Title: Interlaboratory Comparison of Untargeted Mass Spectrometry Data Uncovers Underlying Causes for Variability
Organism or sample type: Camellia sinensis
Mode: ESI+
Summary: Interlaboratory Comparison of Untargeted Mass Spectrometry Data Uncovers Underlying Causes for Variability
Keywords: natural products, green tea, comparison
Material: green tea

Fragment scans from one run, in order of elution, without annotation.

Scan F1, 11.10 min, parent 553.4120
**Intense (50-100%)** 313.181
**Moderate (15-50%)** 314.184
**Faint (0-15%)** 263.198 313.232 315.180

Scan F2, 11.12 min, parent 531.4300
**Intense (50-100%)** 105.001
**Moderate (15-50%)** 123.012 345.210
**Faint (0-15%)** 57.070 69.070 71.086 73.029 83.086 85.102 97.102 105.031 106.004 106.997 111.118 125.134 169.196 241.217 273.189 291.199 292.203 346.212 347.210

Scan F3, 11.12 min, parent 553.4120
**Intense (50-100%)** 313.182
**Moderate (15-50%)** 314.185
**Faint (0-15%)** 263.198 313.233 315.180

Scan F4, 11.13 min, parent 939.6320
**Intense (50-100%)** 553.389

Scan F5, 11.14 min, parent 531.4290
**Intense (50-100%)** 105.001
**Moderate (15-50%)** 123.012 345.210
**Faint (0-15%)** 57.070 71.086 73.029 83.086 85.102 97.102 105.031 106.004 106.997 111.118 125.134 169.196 241.217 273.189 274.192 291.199 292.204 346.213 347.211

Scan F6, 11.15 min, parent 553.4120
**Intense (50-100%)** 313.181
**Moderate (15-50%)** 314.185
**Faint (0-15%)** 263.199 313.233 315.180

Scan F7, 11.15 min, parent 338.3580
**Intense (50-100%)** 97.102 303.305 321.315
**Moderate (15-50%)** 69.071 81.071 83.086 95.086 100.076 109.102 111.118 114.092 121.102 123.117 125.133 128.107 135.118 149.133 163.149 304.308 322.319
**Faint (0-15%)** 125.097 142.124

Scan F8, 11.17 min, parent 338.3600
**Intense (50-100%)** 303.305 321.316
**Moderate (15-50%)** 69.070 81.071 83.086 95.086 97.102 100.076 109.102 111.118 114.092 121.102 123.118 128.108 135.118 149.133 163.149 304.309 322.319
**Faint (0-15%)** 125.097 125.133 142.123

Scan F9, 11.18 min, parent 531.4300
**Intense (50-100%)** 105.001
**Moderate (15-50%)** 123.012 291.199 345.210
**Faint (0-15%)** 57.070 69.070 71.086 73.029 83.087 85.102 97.102 106.005 106.997 111.118 167.180 169.196 241.217 254.064 273.189 346.213 347.208 512.484

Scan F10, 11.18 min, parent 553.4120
**Intense (50-100%)** 313.181
**Moderate (15-50%)** 314.184
**Faint (0-15%)** 263.199 264.202 313.232 315.180 316.181 538.495

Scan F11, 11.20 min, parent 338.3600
**Intense (50-100%)** 303.305 321.316
**Moderate (15-50%)** 69.070 81.070 83.086 95.086 97.102 100.076 109.102 111.117 114.092 121.102 123.118 125.133 128.108 135.118 142.123 149.133 163.149 304.308 322.319
**Faint (0-15%)** 125.097

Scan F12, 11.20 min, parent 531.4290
**Intense (50-100%)** 105.001
**Moderate (15-50%)** 85.102 123.011 254.064 345.210
**Faint (0-15%)** 57.070 71.085 73.029 83.086 97.102 106.004 106.998 111.117 125.133 169.196 273.188 291.198 346.213 347.207 494.529 512.482 513.489

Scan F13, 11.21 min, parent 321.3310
**Intense (50-100%)** 281.052 284.296 303.307
**Moderate (15-50%)** 69.069 81.071 83.086 95.086 97.102 109.102 111.118 123.117 135.117 149.133 282.054
**Faint (0-15%)** 71.085 85.101 121.104 125.132 163.151 265.018 283.049 304.309

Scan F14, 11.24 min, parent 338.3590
**Intense (50-100%)** 303.305 321.315
**Moderate (15-50%)** 69.070 81.070 83.086 95.086 97.102 109.102 111.118 114.092 121.102 123.117 128.108 135.118 149.133 163.149 256.264 304.306 322.319
**Faint (0-15%)** 100.076 125.097 142.123

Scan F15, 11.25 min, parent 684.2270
**Intense (50-100%)** 429.089
**Moderate (15-50%)** 221.085 341.018 355.070 430.089 431.087
**Faint (0-15%)** 147.067 207.033 222.085 223.082 281.052 282.052 295.104 342.018 343.017 356.071 357.068 400.986 405.128 432.087 445.120 489.056

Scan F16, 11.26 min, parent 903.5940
**Intense (50-100%)** 575.265 661.299 885.550 886.555
**Moderate (15-50%)** 576.266 591.258 662.304 869.558 887.555
**Faint (0-15%)** 515.245 577.272 592.263 593.270 625.259 660.292 663.307 870.557 871.564

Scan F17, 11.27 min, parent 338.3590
**Intense (50-100%)** 97.102 303.305 321.316
**Moderate (15-50%)** 69.070 81.070 83.086 95.086 100.076 109.102 111.118 114.092 121.102 123.118 125.097 128.108 135.118 149.133 163.149 256.264 304.309 322.318
**Faint (0-15%)** 125.134

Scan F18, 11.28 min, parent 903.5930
**Intense (50-100%)** 575.266 661.302 885.552 886.557
**Moderate (15-50%)** 576.269 591.259 662.305 869.556 887.556
**Faint (0-15%)** 515.242 577.272 592.266 593.273 625.269 626.267 660.295 663.308 870.559 871.546 888.559

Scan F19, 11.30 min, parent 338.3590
**Intense (50-100%)** 303.305 321.315
**Moderate (15-50%)** 69.070 81.070 83.086 95.086 97.102 109.102 111.080 111.117 114.092 121.102 125.134 128.108 135.118 149.133 156.139 163.149 256.263 304.307 322.319
**Faint (0-15%)** 142.124

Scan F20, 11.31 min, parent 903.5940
**Intense (50-100%)** 575.265 661.300 885.552 886.554
**Moderate (15-50%)** 576.268 591.261 662.305 869.556 887.556
**Faint (0-15%)** 515.240 577.270 592.262 593.238 593.275 625.264 660.293 663.308 870.560 871.535 888.559

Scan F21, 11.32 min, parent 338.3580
**Intense (50-100%)** 303.305 321.316
**Moderate (15-50%)** 69.070 81.071 83.086 95.086 97.102 109.102 111.118 114.092 121.102 125.097 128.108 135.117 149.133 163.149 256.264 304.310 322.319
**Faint (0-15%)** 85.101 123.118 139.111

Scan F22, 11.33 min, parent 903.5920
**Intense (50-100%)** 575.265 661.301 885.550 886.553
**Moderate (15-50%)** 576.268 662.305 869.555 887.557
**Faint (0-15%)** 515.246 577.272 591.260 592.265 593.275 625.263 660.292 663.305 870.561 871.556

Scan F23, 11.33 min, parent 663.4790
**Intense (50-100%)** 551.329 607.391
**Moderate (15-50%)** 429.089 495.265 552.331 608.394
**Faint (0-15%)** 221.084 267.000 341.018 355.069 496.271 553.334 609.397 610.396

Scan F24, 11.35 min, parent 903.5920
**Intense (50-100%)** 575.265 661.300 885.551 886.554
**Moderate (15-50%)** 576.268 591.259 662.303 869.554 887.555
**Faint (0-15%)** 515.242 577.272 592.267 593.276 625.264 660.296 663.307 870.557 871.536

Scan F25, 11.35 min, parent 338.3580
**Intense (50-100%)** 256.264 303.303 321.315
**Moderate (15-50%)** 69.070 81.070 83.086 95.085 97.102 100.076 109.101 111.116 114.093 121.102 123.117 128.107 135.117 142.124 149.134 163.149 304.310 322.320
**Faint (0-15%)** 177.162

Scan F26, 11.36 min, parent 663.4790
**Intense (50-100%)** 551.328 607.390
**Moderate (15-50%)** 429.089 495.266 552.331 608.394
**Faint (0-15%)** 147.066 221.084 281.051 341.018 355.070 439.201 496.269 497.278 553.332 609.397 610.394 620.403

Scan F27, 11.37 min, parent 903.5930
**Intense (50-100%)** 575.265 661.302 885.552 886.554
**Moderate (15-50%)** 576.268 662.304 869.554 887.562
**Faint (0-15%)** 515.241 577.271 591.260 593.244 625.261 663.309 870.553 871.544 872.545

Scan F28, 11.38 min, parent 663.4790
**Intense (50-100%)** 551.328 607.390
**Moderate (15-50%)** 429.089 495.265 552.331 608.394
**Faint (0-15%)** 147.067 207.032 221.085 281.048 341.017 355.070 439.201 496.270 497.273 553.334 607.461 609.396 610.400 647.427

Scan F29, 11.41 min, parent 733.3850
**Intense (50-100%)** 575.266
**Moderate (15-50%)** 576.269
**Faint (0-15%)** 283.262 515.243 516.249 547.268 577.271 593.277 594.276 701.335 702.337 703.341 715.349

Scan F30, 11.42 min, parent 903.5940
**Intense (50-100%)** 575.265 885.551 886.555
**Moderate (15-50%)** 576.270 661.302 662.306 887.555
**Faint (0-15%)** 577.274 591.261 593.258 625.270 663.306 869.555 870.555

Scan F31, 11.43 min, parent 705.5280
**Intense (50-100%)** 579.361
**Moderate (15-50%)** 453.221 551.329 580.362 607.391 608.395 663.453 664.455
**Faint (0-15%)** 133.086 262.251 283.264 454.224 495.266 496.267 552.331 553.337 581.369 609.393 665.459

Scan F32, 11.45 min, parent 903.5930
**Intense (50-100%)** 575.265 885.549 886.554
**Moderate (15-50%)** 576.269 661.300 662.305 887.556
**Faint (0-15%)** 591.258 606.276 607.259 625.262 869.559 870.559 871.541 887.664 888.571

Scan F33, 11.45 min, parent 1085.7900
**Intense (50-100%)** 1085.752
**Faint (0-15%)** 1085.654 1085.855

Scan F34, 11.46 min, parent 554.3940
**Intense (50-100%)** 538.500 539.500

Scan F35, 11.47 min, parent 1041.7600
**Intense (50-100%)** 1041.726
**Faint (0-15%)** 1041.629 1041.823

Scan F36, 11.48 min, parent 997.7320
**Intense (50-100%)** 355.071 371.101 445.120
**Moderate (15-50%)** 281.051 372.102 429.089 430.090

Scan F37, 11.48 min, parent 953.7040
**Intense (50-100%)** 953.674
**Faint (0-15%)** 953.562 953.767

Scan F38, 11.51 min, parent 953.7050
**Intense (50-100%)** 953.674
**Faint (0-15%)** 953.499 953.568 953.770

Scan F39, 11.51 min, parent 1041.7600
**Intense (50-100%)** 955.677 956.689

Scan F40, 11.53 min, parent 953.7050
**Intense (50-100%)** 953.674
**Faint (0-15%)** 953.492 953.564 953.774

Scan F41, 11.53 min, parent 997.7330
**Intense (50-100%)** 355.071 371.102 445.120
**Moderate (15-50%)** 281.051 356.073 372.103 373.097 429.088 430.089 446.121 503.108

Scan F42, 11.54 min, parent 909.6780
**Intense (50-100%)** 909.648
**Faint (0-15%)** 909.548 909.742

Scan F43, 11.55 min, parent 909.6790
**Intense (50-100%)** 909.648
**Faint (0-15%)** 909.542 909.747 910.053

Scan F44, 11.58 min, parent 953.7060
**Intense (50-100%)** 855.466 857.478
**Moderate (15-50%)** 184.075 313.277 387.192 464.866 467.802 579.290 587.448 613.489 625.267 644.768 837.477 855.425 856.457 856.499 859.416 859.461 859.512 935.524 936.523 937.462

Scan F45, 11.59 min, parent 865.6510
**Intense (50-100%)** 605.478 607.491
**Moderate (15-50%)** 313.272 467.372 507.404 587.467 589.481 606.479
**Faint (0-15%)** 184.076 293.211 468.373 472.802 474.826 488.774 508.402 575.116 588.466 590.485 608.493 639.495 641.441 641.512

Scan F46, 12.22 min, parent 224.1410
**Intense (50-100%)** 165.055
**Moderate (15-50%)** 93.071 121.066 167.911
**Faint (0-15%)** 58.065 60.080 77.039 79.054 94.073 97.969 101.950 119.051 122.068 140.952 141.958 153.914 165.913 166.060 168.947 169.907 185.902 188.931

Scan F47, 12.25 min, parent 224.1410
**Intense (50-100%)** 165.055
**Moderate (15-50%)** 93.071 121.065 167.912
**Faint (0-15%)** 58.065 60.082 79.054 94.073 97.969 119.051 122.069 137.963 138.973 140.954 141.959 153.912 165.912 166.057 168.950 169.906 182.966 185.907

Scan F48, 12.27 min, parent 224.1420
**Intense (50-100%)** 165.056
**Moderate (15-50%)** 93.071 121.065
**Faint (0-15%)** 58.065 79.056 94.072 97.970 119.049 122.069 137.964 140.954 141.965 153.912 165.912 166.059 166.912 167.911 167.922 168.947 169.905 182.964 185.901

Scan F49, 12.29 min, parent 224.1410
**Intense (50-100%)** 165.055
**Moderate (15-50%)** 93.071 121.065
**Faint (0-15%)** 58.066 60.081 79.054 94.073 97.969 119.051 122.070 136.930 141.934 141.960 149.905 153.914 165.912 166.059 167.913 168.950 169.907 182.964 185.900

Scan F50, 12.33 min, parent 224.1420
**Intense (50-100%)** 165.055
**Moderate (15-50%)** 93.070 121.065
**Faint (0-15%)** 58.066 60.081 79.054 94.074 97.969 101.952 119.051 120.053 122.071 141.959 149.904 153.912 165.914 166.059 167.912 168.949 169.906 182.960 185.902

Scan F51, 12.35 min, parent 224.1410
**Intense (50-100%)** 165.056
**Moderate (15-50%)** 93.070 121.066
**Faint (0-15%)** 58.065 60.081 79.054 91.056 94.073 97.970 119.051 122.070 137.966 138.973 140.953 141.959 153.911 165.911 166.060 167.912 168.947 169.906 182.958

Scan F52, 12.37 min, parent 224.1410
**Intense (50-100%)** 165.056
**Moderate (15-50%)** 93.070 121.066
**Faint (0-15%)** 58.066 60.081 79.055 91.057 94.074 97.969 119.048 122.068 140.953 141.961 149.902 153.912 165.912 166.060 167.912 168.951 169.903 169.912 185.901

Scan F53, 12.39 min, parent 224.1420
**Intense (50-100%)** 165.056
**Moderate (15-50%)** 93.070 121.065
**Faint (0-15%)** 77.038 79.054 91.053 97.969 101.951 119.050 122.068 137.964 140.952 141.958 153.915 164.926 165.911 166.060 166.915 167.062 167.914 168.947 169.907

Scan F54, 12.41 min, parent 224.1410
**Intense (50-100%)** 165.055
**Moderate (15-50%)** 93.071 121.065
**Faint (0-15%)** 58.064 60.081 79.055 94.075 97.969 101.951 119.050 137.966 138.973 141.937 141.959 153.912 165.913 166.059 167.910 168.949 169.907 182.964 185.902

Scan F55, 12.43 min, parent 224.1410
**Intense (50-100%)** 165.055
**Moderate (15-50%)** 93.070 121.065
**Faint (0-15%)** 58.064 60.081 79.056 97.970 101.950 119.049 122.068 137.963 141.936 141.957 149.901 153.913 165.911 166.058 167.912 168.947 169.907 182.963 185.903

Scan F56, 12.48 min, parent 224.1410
**Intense (50-100%)** 165.055
**Moderate (15-50%)** 93.071 121.066
**Faint (0-15%)** 58.062 60.082 79.055 94.076 97.973 101.949 113.964 119.051 122.070 137.963 141.959 153.912 165.912 166.060 166.909 167.913 168.950 169.910 185.900

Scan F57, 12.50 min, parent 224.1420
**Intense (50-100%)** 165.056
**Moderate (15-50%)** 93.070 121.066
**Faint (0-15%)** 58.061 60.079 79.055 91.055 97.969 101.951 113.963 119.049 122.069 137.964 138.975 141.960 153.914 165.913 166.060 167.913 168.950 169.907 185.899

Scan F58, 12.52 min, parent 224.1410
**Intense (50-100%)** 165.055
**Moderate (15-50%)** 93.071 121.066
**Faint (0-15%)** 60.082 77.038 79.055 94.077 97.969 119.049 122.069 136.937 137.963 138.969 140.952 141.959 153.909 165.911 166.060 167.912 168.950 169.906 185.900

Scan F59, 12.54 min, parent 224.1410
**Intense (50-100%)** 165.055
**Moderate (15-50%)** 93.071 121.066
**Faint (0-15%)** 58.066 60.083 79.055 91.055 94.074 97.969 119.051 141.960 147.898 149.904 153.914 165.908 166.058 167.056 167.912 168.948 169.905 182.962 185.901

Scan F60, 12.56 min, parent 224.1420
**Intense (50-100%)** 165.055
**Moderate (15-50%)** 93.070 121.066
**Faint (0-15%)** 58.065 79.054 80.057 94.074 97.969 101.950 119.050 136.933 137.964 138.972 140.954 141.959 153.915 165.913 166.059 167.913 168.949 182.961 185.903
